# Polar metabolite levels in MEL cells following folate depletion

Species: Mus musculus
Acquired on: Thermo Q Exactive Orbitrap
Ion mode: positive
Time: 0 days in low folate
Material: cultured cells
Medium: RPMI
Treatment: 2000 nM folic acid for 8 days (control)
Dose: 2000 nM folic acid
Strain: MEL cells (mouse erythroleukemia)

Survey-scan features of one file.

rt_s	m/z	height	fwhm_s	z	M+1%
11	128.143	6.9e4	22	-	-
16	73.076	8.1e5	6	-	-
16	137.082	6.1e5	6	-	-
16	112.087	4.9e5	6	-	-
16	140.082	4.5e5	6	-	-
16	151.097	3.8e5	6	-	-
16	98.071	3.4e5	6	-	-
16	154.097	3.4e5	6	-	-
16	179.092	2.8e5	6	-	-
16	136.087	2.5e5	6	-	-
16	163.098	2.3e5	6	-	-
16	101.071	2.3e5	6	-	-
16	193.108	2.1e5	4	-	-
16	152.082	1.9e5	6	-	-
16	139.098	1.8e5	6	-	-
16	177.113	1.3e5	6	-	-
16	139.086	1.2e5	9	-	-
16	216.123	1.1e5	6	-	-
16	142.097	1.1e5	4	-	-
16	141.102	7.4e4	12	-	-
16	244.118	6.5e4	6	-	-
22	221.017	6.2e4	74	-	-
25	200.968	6.4e4	87	-	-
38	125.090	8.0e4	9	-	-
50	98.071	1.2e5	7	-	-
53	203.183	6.4e4	37	-	-
59	257.153	9.3e4	12	-	-
59	125.090	6.6e4	9	-	-
59	211.169	6.4e4	75	-	-
69	180.102	6.1e4	89	-	-
72	98.071	1.1e5	12	-	-
82	98.071	6.2e4	7	-	-
87	257.153	8.6e4	16	-	-
87	156.138	6.3e4	87	-	-
90	154.097	7.5e4	13	-	-
90	182.190	6.3e4	33	-	-
93	237.196	3.6e5	50	-	-
94	887.561	7.7e5	7	-	-
94	821.531	4.9e5	6	-	-
94	313.273	4.7e5	5	1	9
94	914.429	4.5e5	6	-	-
94	363.289	1.9e5	6	-	-
94	341.305	1.4e5	3	-	-
94	325.273	1.2e5	4	-	-
94	415.211	9.3e4	7	-	-
94	328.247	6.9e4	4	-	-
94	311.257	5.9e5	5	1	26
94	387.289	3.9e5	6	1	32
94	337.273	2.1e5	7	1	36
96	834.527	8.5e5	9	1	71
96	734.495	8.3e5	16	1	53
96	808.512	8.3e5	7	1	58
96	627.533	7.7e5	7	1	51
96	788.543	6.8e5	10	-	-
96	869.370	6.5e5	7	-	-
96	749.528	5.8e5	6	-	-
96	464.373	5.5e5	9	-	-
96	900.557	5.3e5	6	-	-
96	906.601	5.3e5	10	-	-
96	878.570	5.1e5	7	-	-
96	575.502	4.9e5	10	-	-
96	603.534	4.6e5	6	-	-
96	930.604	4.1e5	6	-	-
96	663.453	4.0e5	7	-	-
96	876.558	3.0e5	6	-	-
96	549.487	2.3e5	7	-	-
96	518.492	1.2e5	4	-	-
96	523.412	1.9e5	5	1	19
97	880.586	8.4e5	10	1	48
97	852.555	5.7e5	10	-	-
97	78.279	5.6e5	7	-	-
97	577.743	5.0e5	7	-	-
97	659.480	4.7e5	7	2	126
97	882.597	4.5e5	6	-	-
97	534.385	3.9e5	7	-	-
97	538.519	3.8e5	14	1	46
97	681.993	3.6e5	6	-	-
97	536.503	3.3e5	9	1	35
97	519.042	3.0e5	7	-	-
97	371.100	3.0e5	7	-	-
97	510.487	2.6e5	6	1	8
97	430.375	2.1e5	4	-	-
97	466.409	1.9e5	4	-	-
97	507.368	1.8e5	3	-	-
97	531.403	1.7e5	4	-	-
97	539.049	1.7e5	9	-	-
97	520.354	1.6e5	4	1	18
97	526.359	1.5e5	4	-	-
97	519.710	6.8e4	7	-	-
97	518.390	6.4e4	10	-	-
98	800.577	7.7e5	11	-	-
98	858.598	6.7e5	10	1	39
98	821.621	6.5e5	13	1	81
98	722.508	6.0e5	16	-	-
98	828.551	5.4e5	6	-	-
98	87.286	5.2e5	4	-	-
98	740.556	5.0e5	14	-	-
98	89.618	4.9e5	6	-	-
98	861.617	4.1e5	9	-	-
98	714.505	4.1e5	13	-	-
98	92.732	3.7e5	9	-	-
98	89.953	3.6e5	9	-	-
98	688.489	3.5e5	9	-	-
98	637.466	3.4e5	9	-	-
98	533.717	3.1e5	7	3	115
98	736.490	2.8e5	7	-	-
98	504.365	2.7e5	7	3	90
98	89.729	2.6e5	6	-	-
98	90.066	2.5e5	7	-	-
98	488.324	2.4e5	4	1	9
98	478.348	2.4e5	4	-	-
98	489.691	2.2e5	4	3	140
98	320.315	2.1e5	4	-	-
98	372.101	1.7e5	4	-	-
98	465.376	1.7e5	6	-	-
99	548.393	5.5e5	7	3	73
99	519.376	1.6e5	9	-	-
99	539.718	6.5e4	7	-	-
100	82.731	7.9e5	7	-	-
100	794.566	7.4e5	10	1	56
100	796.582	6.8e5	14	-	-
100	752.556	6.5e5	17	-	-
100	78.503	6.2e5	10	-	-
100	726.541	6.2e5	6	-	-
100	86.951	5.9e5	7	-	-
100	279.158	5.6e5	17	1	30
100	83.067	5.6e5	6	-	-
100	82.951	5.4e5	11	-	-
100	84.731	5.1e5	10	-	-
100	87.509	5.1e5	23	-	-
100	689.492	5.1e5	6	-	-
100	517.387	5.0e5	7	-	-
100	85.846	4.9e5	14	-	-
100	702.538	4.7e5	13	-	-
100	621.768	4.2e5	6	-	-
100	81.617	4.1e5	7	-	-
100	78.391	3.9e5	6	-	-
100	728.554	3.8e5	17	-	-
100	82.953	3.6e5	17	-	-
100	664.459	3.3e5	11	-	-
100	463.418	3.3e5	16	-	-
100	429.372	3.3e5	9	-	-
100	79.839	3.0e5	9	-	-
100	473.342	3.0e5	7	-	-
100	731.573	2.9e5	7	-	-
100	83.063	2.6e5	6	-	-
100	509.698	2.5e5	4	-	-
100	78.615	2.4e5	7	-	-
100	473.361	2.4e5	4	-	-
100	392.372	2.3e5	10	1	12
100	449.326	2.3e5	4	2	84
100	416.267	2.2e5	9	-	-
100	434.780	1.7e5	4	-	-
100	460.292	7.8e4	14	-	-
100	520.508	7.0e4	16	-	-
100	493.352	6.9e4	6	-	-
100	471.339	6.6e4	10	-	-
100	463.130	6.6e4	9	-	-
101	542.426	7.6e5	11	-	-
101	804.608	6.4e5	14	-	-
101	674.505	6.0e5	10	-	-
101	472.339	5.8e5	14	-	-
101	860.613	5.8e5	13	-	-
101	726.504	5.8e5	7	-	-
101	586.451	5.5e5	11	-	-
101	630.477	5.3e5	7	-	-
101	799.602	4.9e5	10	-	-
101	85.842	4.4e5	9	-	-
101	79.952	4.0e5	7	-	-
101	700.490	4.0e5	10	-	-
101	490.359	3.9e5	7	-	-
101	824.578	3.6e5	11	-	-
101	226.179	3.3e5	9	-	-
101	82.843	3.3e5	9	-	-
101	533.383	3.3e5	10	-	-
101	75.389	3.2e5	9	-	-
101	79.837	2.8e5	6	-	-
101	419.372	2.8e5	14	-	-
101	496.420	2.6e5	9	-	-
101	540.446	2.5e5	7	-	-
101	433.330	2.4e5	10	-	-
101	546.399	2.4e5	10	-	-
101	405.300	2.3e5	9	-	-
101	539.384	2.3e5	4	-	-
101	389.111	2.1e5	6	-	-
101	459.349	2.1e5	4	-	-
101	499.403	2.0e5	11	-	-
101	532.350	1.8e5	4	-	-
101	401.339	1.8e5	4	-	-
101	546.373	1.7e5	6	-	-
101	384.771	1.7e5	4	-	-
101	413.266	1.7e5	6	-	-
101	502.847	1.7e5	4	-	-
101	485.355	1.7e5	4	-	-
101	402.257	1.5e5	4	-	-
101	427.313	1.0e5	9	2	40
101	510.435	1.0e5	16	-	-
103	572.435	8.4e5	10	1	32
103	364.341	7.7e5	13	1	21
103	660.488	6.9e5	9	-	-
103	616.461	6.6e5	11	-	-
103	650.438	6.1e5	14	-	-
103	91.743	5.4e5	13	-	-
103	556.440	5.4e5	9	-	-
103	700.525	4.3e5	6	-	-
103	452.393	4.2e5	11	1	12
103	602.446	3.8e5	10	-	-
103	417.357	2.9e5	13	-	-
103	355.223	2.9e5	9	-	-
103	414.320	2.5e5	11	-	-
103	458.347	2.4e5	7	-	-
103	445.329	2.3e5	9	1	8
103	463.341	2.0e5	7	-	-
103	407.355	1.9e5	4	-	-
103	345.184	1.5e5	3	-	-
103	500.359	1.4e5	4	2	99
103	512.415	4.8e5	11	1	48
103	396.295	1.6e5	6	-	-
103	432.368	7.0e4	16	-	-
103	412.308	7.0e4	10	-	-
103	443.275	6.1e4	16	-	-
104	424.362	7.7e5	13	-	-
104	489.356	7.5e5	13	-	-
104	336.310	7.0e5	14	1	31
104	184.073	6.7e5	20	-	-
104	801.617	6.5e5	19	-	-
104	464.430	6.0e5	16	-	-
104	675.541	5.1e5	17	-	-
104	391.073	4.4e5	7	-	-
104	335.010	3.9e5	9	-	-
104	458.287	3.4e5	10	-	-
104	446.314	3.2e5	9	-	-
104	411.350	3.0e5	10	-	-
104	797.586	2.8e5	6	-	-
104	354.336	2.6e5	9	1	10
104	124.087	2.5e5	6	-	-
104	370.294	2.4e5	4	-	-
104	378.321	2.3e5	14	-	-
104	432.387	2.0e5	6	-	-
104	456.334	1.8e5	3	-	-
104	485.287	1.8e5	6	-	-
104	451.354	1.6e5	10	-	-
104	360.346	1.2e5	3	-	-
104	468.388	6.6e5	11	1	26
104	369.351	1.7e5	16	1	18
104	399.277	7.6e4	9	-	-
104	460.399	7.0e4	19	-	-
105	87.175	7.1e5	7	-	-
105	730.570	6.8e5	10	-	-
105	394.352	6.3e5	17	1	10
105	82.731	5.6e5	6	-	-
105	814.685	4.9e5	62	-	-
105	664.526	4.6e5	16	-	-
105	558.420	4.5e5	9	-	-
105	114.091	3.6e5	6	-	-
105	526.430	3.5e5	16	-	-
105	413.229	3.5e5	11	-	-
105	793.558	2.9e5	7	-	-
105	432.250	2.6e5	11	-	-
105	319.283	2.6e5	13	-	-
105	444.332	2.2e5	7	-	-
105	292.284	2.2e5	4	-	-
105	336.325	1.9e5	4	-	-
105	543.429	1.9e5	10	-	-
105	297.241	1.8e5	3	-	-
105	450.414	1.7e5	10	-	-
105	415.245	1.7e5	6	-	-
105	418.242	1.6e5	4	-	-
105	387.192	1.6e5	9	-	-
105	377.325	1.5e5	4	-	-
106	470.368	6.4e5	13	1	38
106	438.378	3.5e5	20	1	15
106	352.320	2.5e5	11	-	-
106	349.294	2.2e5	13	-	-
106	455.376	1.9e5	11	-	-
106	483.408	6.6e4	14	-	-
106	379.305	6.6e4	11	-	-
107	366.320	8.5e5	11	1	29
107	382.315	8.4e5	10	1	9
107	410.347	8.3e5	13	-	-
107	329.004	8.2e5	12	1	6
107	550.386	6.8e5	17	-	-
107	357.166	5.5e5	6	-	-
107	514.394	5.3e5	13	1	34
107	338.289	5.0e5	8	-	-
107	313.142	4.8e5	11	1	15
107	776.640	4.1e5	19	-	-
107	406.352	4.1e5	13	-	-
107	650.473	3.5e5	10	-	-
107	392.253	3.5e5	11	-	-
107	378.357	3.4e5	15	1	36
107	488.358	3.3e5	13	-	-
107	603.533	3.0e5	11	-	-
107	324.216	3.0e5	10	-	-
107	322.294	2.8e5	10	-	-
107	305.268	2.5e5	10	-	-
107	608.463	2.5e5	9	-	-
107	243.182	2.4e5	6	-	-
107	532.384	2.3e5	14	-	-
107	502.372	2.1e5	10	-	-
107	409.280	2.1e5	11	-	-
107	285.199	2.0e5	11	-	-
107	530.287	2.0e5	10	1	27
107	434.311	1.9e5	4	-	-
107	425.366	1.9e5	10	-	-
107	322.257	1.8e5	3	-	-
107	344.315	1.8e5	6	-	-
107	538.386	1.8e5	16	-	-
107	333.299	1.7e5	9	-	-
107	404.220	1.7e5	9	-	-
107	356.279	1.7e5	11	-	-
107	358.221	1.7e5	4	-	-
107	374.062	5.5e5	10	-	-
107	402.224	4.4e5	9	-	-
107	437.311	3.7e5	9	-	-
107	275.257	1.5e5	7	-	-
108	304.175	8.1e5	7	1	7
108	350.326	4.5e5	12	-	-
108	482.404	3.5e5	19	-	-
108	358.367	2.5e5	21	-	-
108	415.211	2.0e5	16	-	-
108	342.299	1.9e5	4	-	-
108	405.357	1.5e5	6	-	-
108	299.138	1.4e5	3	-	-
108	528.272	1.3e5	7	-	-
108	308.279	1.3e5	7	-	-
108	382.295	1.3e5	4	-	-
108	465.433	1.3e5	14	-	-
109	358.200	6.9e5	11	-	-
109	460.268	3.1e5	16	1	16
109	505.411	7.5e4	16	-	-
109	388.211	7.2e4	13	-	-
109	527.316	6.8e4	17	-	-
109	413.323	6.7e4	19	-	-
110	498.282	8.3e5	14	1	26
110	356.352	6.8e5	17	1	26
110	546.355	6.5e5	16	-	-
110	568.339	5.9e5	13	-	-
110	570.354	5.7e5	14	-	-
110	79.841	5.5e5	7	-	-
110	785.649	5.3e5	27	-	-
110	272.221	5.3e5	13	-	-
110	372.065	5.1e5	10	-	-
110	466.328	5.0e5	19	-	-
110	388.245	4.5e5	11	1	12
110	422.383	4.4e5	10	-	-
110	363.310	4.2e5	15	-	-
110	82.731	4.1e5	7	-	-
110	360.180	3.7e5	13	-	-
110	726.540	3.6e5	13	-	-
110	335.278	3.5e5	11	-	-
110	550.350	3.1e5	13	-	-
110	332.148	2.7e5	4	-	-
110	400.305	2.4e5	13	-	-
110	397.334	2.4e5	14	-	-
110	379.248	2.3e5	10	-	-
110	359.163	2.0e5	9	-	-
110	322.185	1.7e5	7	-	-
110	279.180	1.7e5	4	-	-
110	81.617	1.7e5	7	-	-
110	376.059	1.5e5	9	-	-
110	374.290	1.5e5	9	-	-
110	350.217	1.5e5	7	-	-
110	380.279	1.4e5	4	-	-
110	522.320	1.4e5	10	-	-
110	356.242	7.2e5	9	1	22
110	391.229	6.8e5	10	-	-
110	536.371	2.1e5	16	-	-
110	432.237	9.6e4	29	-	-
110	315.122	7.1e4	10	-	-
110	442.336	6.2e4	9	-	-
111	290.141	8.3e5	7	-	-
111	544.339	7.6e5	15	1	39
111	599.318	7.6e5	14	-	-
111	601.334	7.0e5	19	-	-
111	311.185	6.8e5	7	-	-
111	330.336	6.8e5	23	1	25
111	256.180	4.6e5	7	-	-
111	526.313	4.1e5	20	-	-
111	102.128	4.1e5	42	-	-
111	348.201	3.9e5	9	-	-
111	316.320	3.3e5	21	-	-
111	330.263	3.1e5	11	-	-
111	702.562	3.0e5	7	-	-
111	372.238	2.7e5	36	-	-
111	358.294	2.5e5	9	-	-
111	288.253	2.4e5	16	-	-
111	384.295	2.3e5	4	-	-
111	548.370	2.1e5	13	-	-
111	490.375	2.1e5	11	-	-
111	125.071	2.0e5	10	-	-
111	360.310	1.9e5	11	-	-
111	502.291	1.8e5	14	-	-
111	424.305	1.8e5	4	-	-
111	540.330	1.8e5	9	-	-
111	448.327	1.8e5	3	-	-
111	334.222	1.7e5	6	-	-
111	321.263	1.6e5	9	-	-
111	294.263	1.6e5	6	-	-
111	256.226	1.6e5	4	-	-
